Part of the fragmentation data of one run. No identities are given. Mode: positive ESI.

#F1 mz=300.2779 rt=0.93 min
masses: [300.2784, 58.0673, 140.1445, 235.1658, 263.7324, 209.1518, 283.2275, 275.1987, 265.2103, 261.1850, 283.1777, 259.1718, 282.2966, 186.9994, 236.1727, 282.2728, 283.2682, 265.2373, 282.2451, 171.1232, 137.0898, 205.1208]
heights: [100, 16, 14, 6, 5, 5, 3, 3, 2, 2, 2, 1, 1, 1, 1, 1, 1, 1, 1, 1, 1, 1]

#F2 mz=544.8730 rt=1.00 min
masses: [544.8732, 527.8874, 272.2576, 273.2599, 526.8739, 322.9180, 323.9163, 321.9218, 526.8989, 543.1360, 210.9470, 100.0745, 98.9841, 508.8991, 274.2660, 434.9099, 415.9300]
heights: [100, 25, 15, 15, 3, 2, 2, 1, 1, 1, 1, 1, 1, 1, 1, 1, 1]

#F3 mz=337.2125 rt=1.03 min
masses: [59.0623, 337.2075, 187.0750, 215.0990, 279.0949, 131.0910, 216.9476, 319.2575, 261.1960, 225.1504, 296.2554]
heights: [100, 97, 5, 5, 4, 4, 3, 3, 3, 3, 2]

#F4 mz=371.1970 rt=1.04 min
masses: [59.0615, 371.1946, 268.2588, 354.2682, 178.1588, 234.1909, 191.1618, 122.0977, 326.9123, 314.2517, 275.2782, 88.1149, 176.1492, 354.3360, 129.0531, 234.1768, 178.1106, 172.1134, 313.2842, 311.0248]
heights: [100, 84, 35, 15, 11, 10, 6, 5, 5, 4, 4, 4, 4, 4, 3, 3, 2, 2, 2, 2]

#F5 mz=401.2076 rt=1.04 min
masses: [401.2033, 88.1139, 59.0623, 341.0930, 89.1165, 384.2849, 319.1107, 383.2688, 383.2963, 340.9244, 296.9494, 383.3372]
heights: [100, 68, 49, 31, 21, 20, 16, 9, 9, 5, 5, 4]

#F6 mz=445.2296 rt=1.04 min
masses: [445.2325, 220.9744, 202.9592, 59.0619, 333.1144, 333.0916, 301.1343, 387.1475, 385.1597, 385.0669, 428.2983, 185.1159, 341.0183, 123.0848, 59.0829, 147.1176]
heights: [100, 17, 14, 13, 8, 7, 6, 5, 5, 4, 3, 3, 2, 1, 1, 1]

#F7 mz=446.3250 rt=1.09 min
masses: [446.3246, 208.9467, 428.9015, 428.8910, 429.2093, 318.9099, 98.9871, 318.9336, 59.0644, 428.8719, 333.0807, 161.1326, 71.0655, 121.0990, 215.1100, 85.0352, 74.0949, 119.0828, 429.2563, 405.2991]
heights: [100, 19, 12, 7, 6, 5, 4, 4, 4, 3, 3, 2, 2, 2, 1, 1, 1, 1, 1, 1]

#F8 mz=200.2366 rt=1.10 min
masses: [98.9760, 200.2384, 140.0012, 159.0337, 158.9955, 54.9871, 71.9534, 158.0060, 102.0913, 57.0730, 116.9833]
heights: [100, 78, 22, 13, 8, 6, 4, 3, 3, 3, 3]

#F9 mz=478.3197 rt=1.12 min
masses: [478.3214, 200.2357, 434.2591, 88.1149, 102.1261, 476.8013, 443.2754, 461.2482, 355.2357, 461.1876, 461.2861, 461.3513, 279.1010, 103.1306]
heights: [100, 18, 4, 2, 2, 1, 1, 1, 1, 1, 1, 1, 1, 1]

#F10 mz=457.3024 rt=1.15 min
masses: [457.3071, 59.0629, 399.2488, 440.2735, 413.2731, 251.1778, 375.1586, 399.2685, 397.1527]
heights: [100, 14, 7, 2, 2, 1, 1, 1, 1]

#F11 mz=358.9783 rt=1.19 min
masses: [358.9783, 285.2448, 342.0966, 116.0515, 211.9547, 299.1768, 301.1356, 257.9625, 284.2354, 283.2868, 59.9901, 59.0776, 59.9962, 299.2074, 211.9757, 88.0208, 167.0827]
heights: [100, 12, 12, 8, 6, 4, 3, 3, 2, 2, 2, 2, 1, 1, 1, 1, 1]

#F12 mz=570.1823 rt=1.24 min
masses: [570.1820, 184.0723, 460.2076, 350.2488, 212.2372, 553.3955, 509.1853, 552.3226, 552.3489, 185.0725, 483.3538, 568.3656, 509.2346, 279.1531, 509.2139, 185.9968]
heights: [100, 12, 8, 5, 4, 4, 2, 2, 2, 1, 1, 1, 1, 1, 1, 1]

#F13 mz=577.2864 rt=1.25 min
masses: [577.2827, 560.3740, 278.2224, 560.4097, 59.0633, 299.3089, 456.1741, 414.2860, 298.3183, 436.2499]
heights: [100, 8, 7, 6, 5, 4, 4, 2, 2, 1]

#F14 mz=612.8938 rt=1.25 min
masses: [612.8972, 318.9182, 93.0107, 410.9185, 202.9796, 208.9527, 166.9999, 335.1159, 301.1468, 410.9422, 93.0177, 75.0011]
heights: [100, 16, 9, 9, 7, 5, 3, 3, 3, 2, 2, 2]

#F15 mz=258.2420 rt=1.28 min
masses: [258.2400, 230.2451, 240.2297, 240.2682, 212.2357, 157.0130, 241.2178, 241.1392, 241.1246, 174.1314, 98.9715, 240.1999, 58.0671, 241.1761, 59.0628, 132.0852, 158.0130, 84.0850, 135.0762, 215.1308, 173.1311]
heights: [100, 59, 26, 10, 9, 9, 7, 5, 4, 4, 3, 3, 3, 2, 2, 2, 2, 2, 2, 1, 1]

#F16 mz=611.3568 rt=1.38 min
masses: [611.3562, 356.0776]
heights: [100, 1]

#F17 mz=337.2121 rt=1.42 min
masses: [59.0623, 337.2124, 279.0862, 294.1545, 107.0515, 116.0521, 215.1389]
heights: [100, 98, 9, 4, 3, 2, 2]

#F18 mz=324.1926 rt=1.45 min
masses: [279.1588, 149.0240, 205.0883, 306.2789, 307.2282, 289.1664, 149.1251, 131.0699, 114.0693, 177.1684, 289.2607, 123.1192, 307.2671]
heights: [100, 81, 63, 30, 21, 16, 12, 11, 10, 10, 8, 8, 6]

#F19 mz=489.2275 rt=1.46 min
masses: [489.2255, 392.3457, 105.0712, 431.1647, 369.1662, 59.0636, 429.2455, 369.2110, 293.1179, 293.1022, 111.0437, 383.1584]
heights: [100, 16, 12, 10, 8, 7, 7, 5, 4, 3, 3, 2]

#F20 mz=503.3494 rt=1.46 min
masses: [486.3501, 360.2131, 467.3545, 427.2882, 362.2626, 292.2351, 321.1881, 485.3618, 247.2055, 336.2692, 166.0951, 359.2080, 485.2773, 134.0890, 291.2321, 89.0611, 209.1137, 459.1573, 272.1496, 59.0650, 391.2432, 362.2805]
heights: [100, 14, 13, 12, 11, 11, 10, 10, 8, 7, 7, 7, 6, 6, 5, 5, 4, 4, 4, 4, 3, 3]

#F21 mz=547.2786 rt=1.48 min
masses: [547.2791, 530.3757, 184.0730, 59.0638, 404.2325, 292.2348, 529.3709, 291.2299, 133.0852, 403.2303, 248.2061, 383.1389, 185.0797, 165.0870, 247.2053, 177.1114, 336.2637, 209.1156, 166.0960, 89.0609, 121.0651, 164.1084]
heights: [100, 49, 11, 7, 7, 6, 6, 4, 4, 3, 3, 3, 2, 2, 2, 2, 2, 2, 2, 2, 2, 1]

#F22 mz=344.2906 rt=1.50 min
masses: [327.0790, 59.0627, 327.0064, 309.2793, 284.2932, 98.9822, 303.1474, 295.2262, 250.9996, 327.2899, 174.9899, 88.1109, 215.0257, 327.1855, 233.0371, 327.2379, 291.2638, 277.2188, 251.0454, 273.2506]
heights: [100, 15, 12, 10, 9, 5, 5, 4, 4, 4, 3, 3, 3, 3, 3, 3, 2, 2, 2, 2]

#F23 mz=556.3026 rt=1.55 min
masses: [415.2834, 556.2979, 371.2239, 539.4237, 133.0843, 498.3400, 371.2505, 356.2841, 301.2896, 539.3951, 177.1042, 265.1664, 498.3656, 171.1102, 300.2878, 451.3677, 327.1905, 283.1784, 479.3387, 257.2441]
heights: [100, 94, 31, 16, 12, 11, 6, 5, 4, 4, 4, 4, 4, 3, 3, 3, 2, 2, 2, 2]

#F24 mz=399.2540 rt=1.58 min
masses: [399.2508, 296.2939, 338.9670, 59.0615, 317.1084, 299.1593, 381.3125, 256.9585, 199.0672, 161.0945, 317.1331, 381.3423, 173.0971, 284.1995, 175.1132, 341.2737]
heights: [100, 62, 21, 18, 16, 10, 10, 9, 4, 3, 2, 2, 2, 2, 2, 2]

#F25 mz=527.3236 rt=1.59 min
masses: [527.3182, 191.1426, 398.1748, 454.2206, 135.0806, 483.1586, 300.2933, 149.0955, 510.3074, 163.1444, 510.2792, 510.4232, 483.1791, 386.2795, 59.0637, 342.3345]
heights: [100, 57, 9, 7, 6, 5, 5, 4, 3, 3, 3, 3, 3, 2, 2, 1]

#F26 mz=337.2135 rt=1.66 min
masses: [337.2124, 59.0625, 215.1424, 135.0787, 187.1136, 149.0993, 159.0779, 279.0958, 277.1986, 319.2991, 163.1169, 266.1303, 265.1224, 308.1729, 107.0468, 121.0611]
heights: [100, 95, 8, 7, 6, 5, 5, 4, 4, 3, 3, 3, 3, 2, 2, 2]

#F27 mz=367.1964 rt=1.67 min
masses: [367.1948, 88.1123, 89.1151, 219.0690, 255.1385, 231.0733, 89.0752, 331.1983, 191.0395, 349.3084, 187.0813, 119.0189, 59.0632, 297.1378, 193.0521, 179.0366, 97.9761, 153.0203]
heights: [100, 23, 10, 2, 2, 1, 1, 1, 1, 1, 1, 1, 1, 1, 1, 1, 1, 1]

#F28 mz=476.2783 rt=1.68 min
masses: [476.2770, 433.2292, 459.2860, 415.2131, 313.2691, 441.3081, 313.2878, 415.2424, 85.0311, 121.1016, 210.1105, 195.0048, 295.1194, 120.9585, 211.1358, 420.2307, 159.1424, 145.9944, 144.0961]
heights: [100, 43, 9, 9, 9, 9, 5, 3, 2, 2, 2, 2, 2, 1, 1, 1, 1, 1, 1]

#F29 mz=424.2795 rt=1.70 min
masses: [407.2507, 424.2828, 407.3360, 239.1483, 155.0104, 253.2523, 133.0820, 89.0627, 364.1827, 405.9536, 137.1284, 85.1002, 98.9863]
heights: [100, 52, 52, 38, 34, 13, 7, 7, 4, 3, 3, 2, 2]

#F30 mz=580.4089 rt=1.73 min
masses: [522.3537, 580.4048, 302.1427, 301.1418, 184.0727, 504.3426, 520.2213, 518.2610]
heights: [100, 32, 24, 20, 15, 6, 3, 2]

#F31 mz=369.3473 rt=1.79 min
masses: [59.0625, 351.3091, 312.2665, 327.0765, 301.1330, 88.1113, 164.9524, 191.1828, 309.1776, 301.1545, 149.1347, 327.2143, 309.2061, 282.2797, 60.0487, 266.9802, 171.1135, 127.0827]
heights: [100, 49, 47, 36, 27, 19, 17, 15, 14, 14, 10, 10, 9, 9, 6, 4, 3, 3]

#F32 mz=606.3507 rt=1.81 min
masses: [606.3562, 546.2495, 147.0473, 457.2023, 518.2529, 503.2084, 328.3184, 311.2944, 409.2242, 548.3574, 191.0758, 301.1352, 457.2220, 321.2154, 548.2917, 184.0692, 532.3404, 500.2489, 221.0908, 440.2144, 444.2213, 367.1856]
heights: [100, 52, 13, 12, 12, 10, 10, 7, 7, 6, 6, 4, 4, 4, 4, 4, 4, 4, 4, 3, 3, 2]

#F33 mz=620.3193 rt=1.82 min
masses: [620.3270, 560.3058, 555.2592, 184.0755, 533.3472, 559.9444, 104.1071, 321.2163, 544.3328, 445.1921, 162.9489, 408.2642, 567.0383, 532.3420, 525.8941, 585.3588, 560.1841, 525.2356, 504.2614, 501.2328, 567.3098, 341.3137]
heights: [100, 14, 5, 5, 4, 4, 3, 2, 2, 2, 2, 2, 1, 1, 1, 1, 1, 1, 1, 1, 1, 1]

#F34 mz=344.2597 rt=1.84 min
masses: [344.2616, 327.0796, 327.2375, 240.2684, 298.2547, 327.0071, 250.9985, 215.0227, 98.9856, 327.1933, 326.3082, 303.1474, 251.0440, 174.9899, 95.0859, 228.0861, 233.0385, 81.0696, 309.2556, 152.0559, 165.1258, 255.2146]
heights: [100, 31, 10, 9, 6, 4, 3, 3, 3, 3, 3, 2, 2, 2, 1, 1, 1, 1, 1, 1, 1, 1]

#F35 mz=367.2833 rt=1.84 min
masses: [367.2839, 88.1120, 89.1163, 322.3091, 149.0621, 279.1508, 203.1442, 121.1047, 349.3315, 189.1331, 184.0676, 280.2556, 135.0808, 67.0636, 326.2153, 109.0964, 163.1066, 151.1490, 255.1350, 69.0701, 95.0879, 201.1302]
heights: [100, 44, 16, 8, 4, 4, 3, 3, 3, 2, 2, 2, 2, 2, 2, 2, 2, 2, 2, 2, 1, 1]

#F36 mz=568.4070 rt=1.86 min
masses: [510.3546, 184.0722, 568.4071, 492.3463]
heights: [100, 20, 18, 5]

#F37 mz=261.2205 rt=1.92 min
masses: [135.0795, 261.2209, 107.0487, 163.1102, 191.1432, 177.1275, 205.1595, 98.9760, 160.0423, 159.0302, 220.0629, 149.0938, 139.9998, 160.0012, 158.9923, 99.9793, 201.1331, 149.0989, 121.0651]
heights: [100, 84, 59, 57, 36, 22, 16, 15, 8, 7, 6, 6, 5, 4, 4, 4, 4, 3, 2]

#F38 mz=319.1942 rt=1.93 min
masses: [319.1963, 155.1484, 258.9815, 145.0323, 133.0307, 124.1175, 59.0624, 317.1763, 97.9680]
heights: [100, 2, 2, 1, 1, 1, 1, 1, 1]

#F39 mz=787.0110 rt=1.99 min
masses: [532.3373, 787.0109, 473.2632, 533.3417, 104.1064]
heights: [100, 27, 22, 3, 2]

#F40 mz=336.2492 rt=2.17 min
masses: [336.2522, 268.2668, 295.1996, 319.2788, 59.0610, 295.1818, 301.1590]
heights: [100, 44, 9, 5, 4, 3, 2]

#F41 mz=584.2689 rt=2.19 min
masses: [584.2641, 523.2073, 524.2391, 524.2579, 443.3056, 301.1324, 243.9670, 443.3279, 486.2932, 567.4553, 443.2694, 201.9576, 443.2412]
heights: [100, 88, 39, 39, 17, 17, 9, 8, 8, 6, 4, 3, 3]

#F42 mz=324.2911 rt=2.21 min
masses: [324.2871, 149.0213, 205.0912, 279.1581, 307.2496, 307.2681, 289.2489, 101.0620, 307.1840, 113.0623, 307.2148, 223.0986, 279.1756, 69.0672, 289.1577, 282.1800, 97.0642, 149.1278, 131.0724]
heights: [100, 39, 28, 24, 14, 10, 8, 8, 7, 6, 5, 5, 5, 5, 3, 3, 3, 1, 1]

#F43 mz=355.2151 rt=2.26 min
masses: [295.1948, 355.2170, 313.1972, 268.2608, 314.2726, 296.1973, 337.3190, 245.2226]
heights: [100, 19, 4, 3, 3, 3, 3, 2]

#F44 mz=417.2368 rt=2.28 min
masses: [417.2425, 297.2002, 399.3260, 335.1223, 356.2185, 400.3285, 59.0659, 60.0712, 357.2089, 376.2099, 298.2841, 137.0541, 357.2235, 139.1232]
heights: [100, 25, 17, 15, 13, 12, 7, 7, 5, 3, 3, 2, 2, 1]

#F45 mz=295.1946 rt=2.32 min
masses: [295.1955, 278.1792, 149.0215, 162.0994, 161.0919, 147.0777, 234.8942, 212.0500, 185.1182, 175.1210, 127.0843, 277.2205, 222.1177, 277.1347, 57.0759, 204.0998]
heights: [100, 6, 3, 2, 2, 2, 2, 2, 2, 2, 1, 1, 1, 1, 1, 1]

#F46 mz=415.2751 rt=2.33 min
masses: [295.1956, 415.2718, 355.2198, 357.3596, 296.1989, 313.2123, 355.2499, 302.1459, 296.9962, 242.2820, 107.0817, 102.1319]
heights: [100, 20, 20, 15, 9, 9, 7, 5, 5, 3, 2, 2]

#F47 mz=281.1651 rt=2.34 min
masses: [151.0277, 150.0264, 149.0225, 281.1624, 207.0914, 206.0915, 121.0272, 205.0799, 122.0319, 123.0374, 93.0341]
heights: [100, 78, 56, 30, 16, 10, 5, 4, 4, 3, 3]

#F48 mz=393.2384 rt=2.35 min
masses: [376.2610, 393.2411, 149.0243, 150.0281, 149.0579, 375.2357, 229.1530, 292.1989, 215.1406, 209.1175, 310.1816, 302.1778]
heights: [100, 48, 7, 7, 6, 4, 4, 4, 3, 3, 3, 2]

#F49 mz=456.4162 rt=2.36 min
masses: [295.1919, 396.2269, 313.2068, 355.2170, 398.3581, 421.3673, 59.0632, 413.1747, 242.2826, 175.1218, 396.2916, 355.2413, 355.2035, 421.2804, 415.2646, 88.1102, 86.0319]
heights: [100, 27, 27, 21, 18, 17, 15, 12, 10, 9, 6, 6, 4, 3, 3, 3, 3]

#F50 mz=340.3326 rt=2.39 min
masses: [340.3353, 59.0631, 282.2754, 323.2954, 323.2010, 102.1294, 322.3604, 95.0794, 322.3093, 239.1011, 97.0654, 197.0989, 323.2462, 60.0825]
heights: [100, 57, 34, 13, 7, 6, 5, 4, 4, 4, 4, 3, 2, 1]

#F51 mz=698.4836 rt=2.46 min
masses: [524.3672, 639.3568, 328.3284, 638.3004, 515.3683, 546.3626, 638.4680, 184.0716, 419.2534, 638.1987, 601.1573, 506.3669, 88.1117, 415.2853]
heights: [100, 18, 16, 15, 10, 9, 7, 6, 5, 4, 3, 3, 2, 2]

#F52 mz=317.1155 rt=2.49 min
masses: [317.1149, 257.2660, 256.9576, 149.0594, 256.2706, 300.1485, 258.2481, 256.9699, 59.0628, 276.2855, 256.2621, 264.2032, 201.1600]
heights: [100, 18, 5, 4, 3, 2, 2, 2, 2, 1, 1, 1, 1]

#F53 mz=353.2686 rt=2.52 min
masses: [353.2662, 74.0983, 127.0935, 308.2924, 149.0609, 121.0264, 199.1250, 91.0551, 175.1140, 59.0617, 294.2712]
heights: [100, 6, 5, 5, 3, 3, 3, 2, 2, 1, 1]

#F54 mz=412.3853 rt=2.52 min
masses: [371.2327, 394.3692, 395.2550, 327.2209, 377.3315, 371.2140, 59.0605, 143.1530, 394.3463, 100.1147, 395.2985, 354.3383]
heights: [100, 90, 50, 29, 25, 24, 22, 15, 13, 10, 6, 6]

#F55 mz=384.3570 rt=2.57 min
masses: [302.1414, 384.3566, 59.0645, 367.3217, 262.1862, 271.2857, 288.9369, 366.3341, 349.3090, 301.1469, 149.1355, 149.0596, 163.0788, 88.1132, 288.9441, 110.1012, 107.0496, 366.3632, 91.0554, 81.0765, 366.3042, 135.0842]
heights: [100, 96, 66, 51, 31, 28, 20, 14, 14, 13, 12, 12, 9, 9, 8, 8, 7, 7, 7, 7, 5, 3]

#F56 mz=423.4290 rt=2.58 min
masses: [423.4306, 322.2129, 140.1478, 382.2237, 321.2169, 406.2926, 58.0727, 214.9961, 58.0663, 59.0613]
heights: [100, 17, 11, 9, 5, 4, 1, 1, 1, 1]

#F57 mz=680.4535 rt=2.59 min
masses: [680.4473, 663.4488, 184.0731, 495.4083, 663.4733, 607.3754, 607.4064, 551.3428, 551.3188, 607.4269, 495.2685, 495.2536, 495.3878, 495.3074, 495.2822]
heights: [100, 12, 12, 7, 5, 3, 3, 3, 2, 2, 2, 1, 1, 1, 1]

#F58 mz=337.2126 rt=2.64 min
masses: [59.0625, 337.2144, 279.0910, 319.2974]
heights: [100, 66, 8, 4]

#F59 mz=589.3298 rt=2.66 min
masses: [589.3276, 88.1124, 59.0691, 59.0599]
heights: [100, 4, 4, 2]

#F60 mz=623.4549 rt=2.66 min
masses: [623.4554, 614.9373, 612.9773, 527.2122, 502.7997, 221.1381, 177.1122, 133.0806, 133.0933, 270.2714]
heights: [100, 26, 4, 4, 4, 3, 2, 2, 2, 1]

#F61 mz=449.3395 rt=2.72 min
masses: [59.0623, 348.2253, 391.2139, 431.8895, 432.3091, 347.2312, 408.2628, 88.1118, 431.3772, 171.1443, 256.2691, 432.8713, 431.2459, 348.2018, 347.2167, 74.0971, 258.2693, 238.9403, 111.0917, 408.2970]
heights: [100, 27, 12, 11, 9, 8, 8, 7, 7, 7, 5, 5, 5, 5, 5, 4, 4, 4, 4, 3]

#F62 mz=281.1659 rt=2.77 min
masses: [151.0269, 150.0262, 149.0234, 281.1636, 207.0904, 205.0832, 206.0862, 206.0976, 122.0289, 123.0391, 198.0854, 121.0357]
heights: [100, 88, 65, 32, 23, 6, 5, 4, 3, 3, 3, 2]

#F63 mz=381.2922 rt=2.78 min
masses: [102.1275, 103.1320, 321.2132, 363.3282, 251.0341, 320.9325, 289.2388, 364.3073, 86.0741, 234.9149, 251.0855, 172.9395, 280.1547, 69.0736, 260.8962, 150.0235]
heights: [100, 39, 38, 32, 19, 17, 16, 14, 11, 11, 7, 6, 4, 4, 4, 3]

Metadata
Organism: Mus musculus
Treatment: high-fat diet
Strain: C57BL/6
Time: 16 weeks of age
Material: dorsal root ganglia
Project: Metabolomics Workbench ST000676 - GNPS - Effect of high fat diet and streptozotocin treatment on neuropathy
